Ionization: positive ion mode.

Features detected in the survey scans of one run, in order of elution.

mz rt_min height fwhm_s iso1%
186.959 0.13 4.3e1 8 -
135.947 0.19 3.4e1 28 -
186.959 0.27 4.5e1 26 -
128.953 0.40 6.1e1 26 -
143.959 0.43 3.6e1 5 -
118.946 0.52 3.3e1 5 -
112.114 0.68 5.2e1 5 -
129.141 0.69 6.4e1 5 -
149.955 0.71 1.3e2 5 -
265.930 0.71 9.6e1 3 -
123.043 0.71 7.5e1 4 -
151.953 0.71 7.5e1 4 -
556.849 0.71 6.7e1 4 -
639.868 0.71 6.7e1 3 -
383.921 0.71 6.0e1 2 -
655.841 0.71 5.5e1 3 -
267.930 0.71 5.2e1 3 -
269.946 0.71 5.0e1 3 -
296.942 0.71 4.4e1 3 -
225.989 0.72 1.4e2 4 -
224.991 0.72 1.4e2 3 -
312.914 0.72 1.1e2 3 -
263.935 0.72 1.1e2 3 -
201.978 0.72 1.0e2 3 -
426.891 0.72 9.9e1 4 -
184.964 0.72 9.3e1 3 -
640.864 0.72 9.1e1 2 -
202.973 0.72 9.0e1 4 -
222.909 0.72 8.7e1 4 -
238.884 0.72 7.9e1 3 -
384.922 0.72 7.0e1 3 -
398.901 0.72 7.0e1 3 39
638.869 0.72 6.9e1 2 -
224.907 0.72 6.3e1 3 -
239.966 0.72 6.3e1 3 -
540.870 0.72 6.0e1 3 -
105.005 0.72 5.9e1 4 -
100.026 0.72 5.4e1 4 -
428.890 0.72 5.2e1 4 -
129.027 0.72 4.9e1 3 -
133.001 0.72 4.8e1 4 -
314.916 0.72 4.7e1 3 -
526.892 0.72 3.9e1 2 -
255.945 0.72 3.8e1 4 -
410.913 0.73 6.6e1 3 -
656.840 0.73 6.3e1 3 -
183.967 0.73 6.0e1 4 -
153.951 0.73 6.0e1 4 -
414.882 0.73 4.5e1 4 -
466.856 0.73 4.3e1 3 -
412.913 0.73 4.1e1 3 -
105.965 0.74 4.7e1 4 -
209.012 0.77 1.4e2 2 -
1308.297 0.78 1.3e2 3 -
462.759 0.79 1.1e2 3 -
1266.307 0.79 9.9e1 3 -
965.485 0.79 8.4e1 2 -
1092.395 0.80 1.4e2 4 -
1018.408 0.80 8.7e1 2 -
1022.433 0.80 7.9e1 3 -
309.923 0.83 1.1e2 2 -
184.075 0.84 1.2e2 3 -
174.897 0.85 1.5e2 5 -
104.403 0.85 6.7e1 2 -
105.114 0.85 1.3e2 3 -
131.057 0.85 4.5e1 4 -
446.746 0.85 3.5e1 4 -
214.059 0.86 1.5e2 3 -
310.824 0.86 7.8e1 5 -
219.029 0.86 7.2e1 4 -
104.360 0.86 6.2e1 3 -
102.055 0.86 6.1e1 4 -
159.077 0.87 1.5e2 4 -
353.081 0.89 1.5e2 3 -
605.000 0.90 4.5e1 5 -
265.015 0.91 5.8e1 2 -
427.093 0.92 8.0e1 3 -
448.157 0.93 1.3e2 5 -
360.146 0.93 1.1e2 3 -
837.103 0.93 1.0e2 3 -
725.171 0.93 1.0e2 2 -
163.063 0.93 9.4e1 2 -
133.061 0.93 5.4e1 4 -
1128.186 0.93 4.5e1 3 -
271.078 0.93 4.1e1 3 -
310.094 0.94 1.5e2 5 -
124.041 0.94 1.3e2 2 -
1150.160 0.94 1.2e2 2 -
145.052 0.94 1.2e2 2 -
739.132 0.94 1.2e2 3 -
428.004 0.94 1.2e2 4 -
365.100 0.94 8.0e1 3 -
476.153 0.94 7.0e1 3 -
396.047 0.94 6.3e1 2 -
671.081 0.94 6.2e1 3 -
129.020 0.94 6.2e1 5 -
377.041 0.94 6.0e1 3 -
194.087 0.94 5.9e1 3 -
189.044 0.94 5.7e1 4 -
115.040 0.94 4.7e1 4 -
249.040 0.94 4.4e1 3 -
106.051 0.94 4.2e1 4 -
304.145 0.94 3.7e1 5 -
702.045 0.94 3.3e1 3 -
177.042 0.95 1.5e2 3 -
349.053 0.95 8.7e1 6 -
495.012 0.95 7.6e1 4 -
397.038 0.95 4.0e1 4 -
608.060 0.95 3.7e1 4 -
265.019 0.96 5.6e1 3 -
870.956 0.96 4.5e1 7 -
467.955 0.96 1.2e2 5 -
350.046 0.96 8.4e1 4 -
264.023 0.96 5.4e1 5 -
854.981 0.96 3.5e1 4 -
277.028 0.97 1.1e2 3 -
174.892 0.97 4.4e1 5 -
118.087 0.99 1.2e2 5 -
230.990 1.00 7.1e1 8 -
495.004 1.00 5.7e1 6 -
435.948 1.02 5.0e1 4 -
443.969 1.04 3.6e1 7 -
229.959 1.10 4.6e1 6 -
118.033 1.12 3.5e1 11 -
443.960 1.13 4.4e1 13 -
443.966 1.14 3.6e1 6 -
543.113 1.14 3.4e1 5 -
179.049 1.16 1.4e2 8 -
340.078 1.16 5.8e1 9 -
346.041 1.17 5.7e1 5 -
177.040 1.21 1.4e2 4 -
141.019 1.21 1.4e2 5 -
619.993 1.21 5.4e1 10 -
405.979 1.21 5.1e1 5 -
230.989 1.22 4.4e1 4 -
256.081 1.23 7.8e1 3 -
130.047 1.23 5.5e1 6 -
271.978 1.23 4.7e1 6 -
129.018 1.23 4.5e1 4 -
124.040 1.23 7.8e1 4 -
233.114 1.30 3.5e1 2 -
356.155 1.30 3.4e1 2 -
348.053 1.31 1.1e2 4 -
277.031 1.31 1.0e2 10 -
115.040 1.31 3.7e1 4 -
124.040 1.33 3.7e1 3 -
263.012 1.34 3.7e1 6 -
130.043 1.37 5.3e1 5 -
346.044 1.40 4.8e1 8 -
251.066 1.41 8.2e1 5 -
133.033 1.41 6.5e1 6 -
737.077 1.43 4.2e1 5 -
292.081 1.43 3.9e1 3 -
150.058 1.44 1.2e2 6 14
615.162 1.44 8.6e1 5 31
361.003 1.44 3.7e1 4 -
736.066 1.44 3.5e1 6 -
735.073 1.45 1.2e2 7 -
974.173 1.45 5.9e1 4 43
737.064 1.45 3.7e1 6 -
379.123 1.45 3.3e1 5 -
233.059 1.45 1.4e2 7 -
308.516 1.45 1.0e2 5 -
751.035 1.45 7.1e1 7 54
308.593 1.45 5.9e1 3 -
116.071 1.45 3.4e1 17 -
162.023 1.46 1.2e2 7 -
340.078 1.46 9.5e1 8 -
697.117 1.46 8.4e1 7 25
750.023 1.46 7.1e1 7 -
387.942 1.46 6.2e1 10 -
1140.072 1.46 4.3e1 5 -
290.080 1.46 3.7e1 7 -
664.097 1.47 1.2e2 6 -
363.002 1.48 6.1e1 6 -
482.098 1.50 8.9e1 5 -
294.096 1.52 5.0e1 6 -
332.994 1.53 4.9e1 3 -
723.029 1.59 3.8e1 6 -
332.993 1.60 7.6e1 7 -
332.990 1.61 7.1e1 4 -
318.037 1.61 6.6e1 10 -
333.999 1.62 5.8e1 6 -
280.081 1.62 4.8e1 6 -
669.112 1.62 3.4e1 5 -
348.046 1.62 1.5e2 15 18
118.033 1.62 1.1e2 9 -
304.042 1.62 4.7e1 3 -
851.010 1.63 3.6e1 6 -
280.088 1.63 3.4e1 4 -
314.944 1.64 5.4e1 11 -
849.005 1.64 4.7e1 4 -
870.949 1.64 4.4e1 8 44
735.023 1.65 4.5e1 6 -
832.991 1.65 3.3e1 7 67
228.966 1.66 1.1e2 5 -
363.004 1.66 1.0e2 9 35
803.034 1.66 5.5e1 7 -
850.020 1.66 4.8e1 3 -
390.045 1.66 4.4e1 9 -
292.082 1.67 1.4e2 11 -
443.963 1.67 1.4e2 12 -
386.933 1.67 8.6e1 8 -
357.977 1.67 5.0e1 9 -
211.964 1.67 1.2e2 8 -
387.940 1.67 8.5e1 10 -
427.986 1.67 4.9e1 9 -
294.096 1.67 3.8e1 4 -
298.013 1.68 5.4e1 6 -
285.939 1.69 4.9e1 5 -
164.075 1.69 3.7e1 8 -
326.964 1.70 1.1e2 6 18
228.969 1.71 1.0e2 3 -
308.092 1.71 5.3e1 7 -
228.007 1.71 4.7e1 7 -
256.127 1.71 4.6e1 6 -
130.051 1.76 4.7e1 11 -
145.934 1.76 3.6e1 9 -
141.960 1.78 1.5e2 67 -
277.062 1.78 5.6e1 3 -
270.096 1.80 6.7e1 3 -
124.041 1.80 4.2e1 4 -
309.021 1.84 6.9e1 4 -
145.048 1.84 3.5e1 6 -
231.083 1.85 5.5e1 4 -
349.079 1.86 3.4e1 4 -
186.961 1.87 3.6e1 3 -
613.143 1.88 1.2e2 3 23
484.106 1.88 9.7e1 4 -
308.084 1.88 8.4e1 4 -
136.076 1.89 8.6e1 4 -
308.079 1.89 7.5e1 5 -
166.071 1.90 7.9e1 4 -
328.117 1.90 5.9e1 5 21
241.155 1.91 4.6e1 6 -
210.060 1.97 6.1e1 4 -
372.113 1.97 5.5e1 3 -
138.092 2.00 7.3e1 4 -
412.154 2.00 6.6e1 4 29
143.035 2.02 3.4e1 3 -
116.071 2.03 9.9e1 4 -
149.044 2.03 5.8e1 3 -
180.069 2.04 4.3e1 4 -
130.009 2.04 3.3e1 20 -
148.055 2.05 7.2e1 3 -
140.035 2.07 3.5e1 4 -
186.957 2.09 5.9e1 20 -
128.953 2.13 6.1e1 29 -
113.965 2.14 1.3e2 27 -
130.968 2.16 9.8e1 22 -
158.004 2.16 9.0e1 22 -
130.011 2.16 3.5e1 5 -
102.013 2.16 3.4e1 6 -
158.963 2.17 1.5e2 29 -
124.040 2.18 1.4e2 2 -
286.089 2.19 4.8e1 3 -
428.973 2.20 3.5e1 5 -
851.074 2.21 6.0e1 5 -
684.155 2.21 4.3e1 4 -
931.031 2.22 9.2e1 5 45
609.081 2.22 8.2e1 5 -
801.003 2.22 3.9e1 4 -
1174.044 2.22 3.6e1 4 64
132.380 2.22 1.3e2 3 -
1493.174 2.22 9.6e1 4 -
1093.080 2.22 8.3e1 6 -
1122.129 2.22 7.1e1 3 -
145.052 2.22 7.1e1 5 -
1224.118 2.22 6.6e1 3 57
1787.261 2.22 6.2e1 4 107
1868.214 2.22 5.9e1 3 -
1145.069 2.22 5.3e1 5 -
1437.164 2.22 5.2e1 3 -
456.150 2.22 4.9e1 4 -
1866.208 2.22 4.8e1 2 -
412.004 2.22 4.8e1 6 -
316.084 2.22 4.6e1 4 -
785.038 2.22 4.4e1 4 -
1137.146 2.22 3.9e1 4 62
478.045 2.22 3.9e1 6 -
1304.056 2.22 3.8e1 4 -
1840.183 2.22 3.7e1 2 111
1333.240 2.22 3.3e1 3 -
705.086 2.23 1.0e2 4 38
587.180 2.23 8.8e1 5 28
1064.124 2.23 7.1e1 3 49
1547.085 2.23 6.1e1 4 73
276.089 2.23 5.8e1 4 -
1517.116 2.23 5.6e1 4 -
764.115 2.23 5.5e1 3 -
1510.191 2.23 3.7e1 4 70
1430.242 2.23 3.7e1 3 -
1550.066 2.23 3.5e1 3 -
332.053 2.24 1.4e2 6 -
1144.080 2.24 1.2e2 5 -
1466.130 2.24 6.0e1 4 139
316.076 2.24 4.1e1 5 -
1146.089 2.24 4.1e1 5 -
479.047 2.24 3.8e1 6 -
721.052 2.25 1.4e2 6 -
720.044 2.25 1.2e2 6 -
590.015 2.25 1.1e2 6 33
723.046 2.26 5.7e1 5 -
721.043 2.27 1.1e2 4 -
426.964 2.27 5.8e1 8 -
349.006 2.27 4.5e1 3 -
458.953 2.27 3.9e1 9 -
350.019 2.27 3.4e1 4 -
348.017 2.27 1.5e2 8 -
429.969 2.27 6.9e1 8 -
318.057 2.28 1.0e2 4 -
286.139 2.31 5.2e1 4 -
146.062 2.35 1.0e2 3 -
141.960 2.38 1.0e2 62 -
180.065 2.38 1.0e2 3 -
186.957 2.40 6.0e1 28 -
164.072 2.42 1.0e2 3 -
514.141 2.43 4.9e1 3 -
357.997 2.44 9.4e1 3 -
125.024 2.44 9.3e1 2 -
143.037 2.44 4.6e1 3 -
343.035 2.44 4.6e1 4 -
138.055 2.45 3.6e1 3 -
385.102 2.50 6.8e1 3 18
127.040 2.52 1.1e2 3 12
311.070 2.52 8.1e1 3 -
327.042 2.52 6.9e1 4 -
223.052 2.52 6.1e1 4 -
109.028 2.52 4.4e1 4 -
102.016 2.55 3.5e1 7 -
167.091 2.55 9.3e1 4 -
485.202 2.55 6.1e1 2 -
236.131 2.57 1.3e2 3 -
163.983 2.59 3.4e1 4 -
342.109 2.62 4.6e1 3 -
158.081 2.63 1.4e2 5 -
370.999 2.63 8.7e1 3 -
112.075 2.63 3.7e1 4 -
155.035 2.64 6.9e1 3 -
365.184 2.64 5.4e1 5 -
137.025 2.64 3.3e1 3 -
195.121 2.65 4.6e1 4 -
162.057 2.66 6.0e1 3 -
194.084 2.66 8.9e1 3 -
344.097 2.66 3.4e1 4 -
128.951 2.68 5.6e1 4 -
132.086 2.68 4.2e1 3 -
279.098 2.70 3.9e1 3 -
206.047 2.73 4.9e1 4 -
282.977 2.74 1.1e2 5 -
174.972 2.81 6.5e1 4 -
314.009 2.81 5.8e1 3 -
534.011 2.82 1.2e2 3 -
283.080 2.82 6.5e1 3 -
574.087 2.82 6.0e1 2 -
299.055 2.82 4.7e1 5 -
375.029 2.82 3.5e1 4 -
154.984 2.85 3.4e1 3 -
112.965 2.86 3.3e1 13 -
158.004 2.87 1.0e2 60 -
186.956 2.88 5.1e1 6 -
319.122 2.88 4.5e1 2 -
192.141 2.89 1.5e2 3 -
361.022 2.91 1.4e2 4 -
441.983 2.91 9.8e1 4 -
362.029 2.91 8.5e1 3 -
332.070 2.91 5.6e1 3 -
570.083 2.93 4.1e1 3 -
130.968 2.98 9.8e1 63 -
285.993 2.98 4.8e1 3 -
186.958 3.02 6.8e1 25 13
239.151 3.02 3.6e1 4 -
130.009 3.03 4.7e1 63 -
298.092 3.05 1.5e2 3 -
395.010 3.07 1.5e2 4 -
446.008 3.07 1.2e2 3 -
324.093 3.07 1.2e2 3 -
162.041 3.07 8.4e1 3 -
477.969 3.07 7.8e1 3 -
358.089 3.07 3.6e1 2 -
229.157 3.13 3.5e1 5 -
349.102 3.14 3.9e1 3 -
379.059 3.15 4.2e1 2 -
186.960 3.15 6.2e1 5 -
413.136 3.20 5.3e1 3 -
191.034 3.21 1.1e2 3 -
128.952 3.22 6.9e1 60 -
102.014 3.28 4.6e1 40 -
393.062 3.32 9.5e1 4 -
950.011 3.32 8.0e1 3 66
407.062 3.32 4.7e1 4 -
506.975 3.32 3.4e1 6 -
968.049 3.32 3.3e1 3 -
942.147 3.33 1.4e2 3 -
737.196 3.33 1.1e2 3 -
504.978 3.33 1.1e2 5 -
209.057 3.33 1.1e2 4 21
871.067 3.33 1.0e2 3 -
623.161 3.33 8.3e1 2 -
368.099 3.33 7.9e1 5 -
